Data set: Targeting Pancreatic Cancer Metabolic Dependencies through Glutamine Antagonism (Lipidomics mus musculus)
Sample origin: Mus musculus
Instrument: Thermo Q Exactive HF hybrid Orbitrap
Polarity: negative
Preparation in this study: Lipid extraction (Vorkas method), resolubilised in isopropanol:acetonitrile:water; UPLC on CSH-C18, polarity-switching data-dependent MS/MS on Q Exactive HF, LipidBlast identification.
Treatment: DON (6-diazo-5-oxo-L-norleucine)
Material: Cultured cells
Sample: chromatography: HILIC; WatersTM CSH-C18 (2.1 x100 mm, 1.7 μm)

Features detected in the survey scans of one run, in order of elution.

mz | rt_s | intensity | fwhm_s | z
745.5038 | 537 | 9.1e4 | 16 | -
759.5668 | 538 | 5.1e5 | 8 | 1
745.5513 | 538 | 8.3e4 | 8 | 1
859.5352 | 539 | 1.4e5 | 14 | -
860.5387 | 543 | 7.1e4 | 14 | -
762.5298 | 545 | 8.4e5 | 9 | 1
748.5142 | 545 | 1.3e5 | 9 | 1
883.5353 | 554 | 2.6e5 | 8 | 1
812.5460 | 555 | 6.8e4 | 8 | 1
759.5668 | 559 | 7.8e4 | 8 | 1
859.5352 | 562 | 1.8e5 | 9 | 1
747.5194 | 563 | 8.9e4 | 8 | -
788.5457 | 564 | 5.2e5 | 9 | 1
553.8751 | 567 | 8.9e4 | 5 | -
838.5616 | 573 | 8.3e4 | 9 | 1
871.5349 | 576 | 1.0e5 | 8 | 1
885.5511 | 578 | 1.5e5 | 9 | 1
843.5404 | 580 | 1.3e5 | 8 | 1
773.5349 | 582 | 4.0e5 | 10 | 1
645.4508 | 585 | 7.2e4 | 14 | 1
788.5458 | 588 | 3.2e5 | 18 | 1
869.5560 | 590 | 4.4e5 | 10 | 1
747.5668 | 594 | 1.4e5 | 9 | 1
859.5353 | 597 | 7.9e4 | 9 | 1
814.5617 | 599 | 8.2e4 | 16 | 1
762.5301 | 605 | 9.2e4 | 10 | 1
750.5302 | 605 | 7.5e4 | 8 | 1
859.5354 | 612 | 2.9e5 | 13 | 1
736.4935 | 612 | 8.4e4 | 9 | 1
909.5512 | 615 | 2.2e5 | 8 | 1
722.5352 | 619 | 8.2e4 | 8 | 1
776.5459 | 625 | 1.2e5 | 10 | 1
885.5511 | 628 | 3.0e5 | 9 | 1
834.5305 | 631 | 1.6e5 | 8 | -
835.5355 | 642 | 6.8e5 | 10 | 1
748.5508 | 642 | 7.6e4 | 16 | 1
802.5615 | 646 | 7.5e4 | 9 | 1
885.5501 | 658 | 2.7e6 | 8 | 1
967.5534 | 658 | 2.1e5 | 8 | 1
943.5532 | 658 | 1.3e5 | 10 | 1
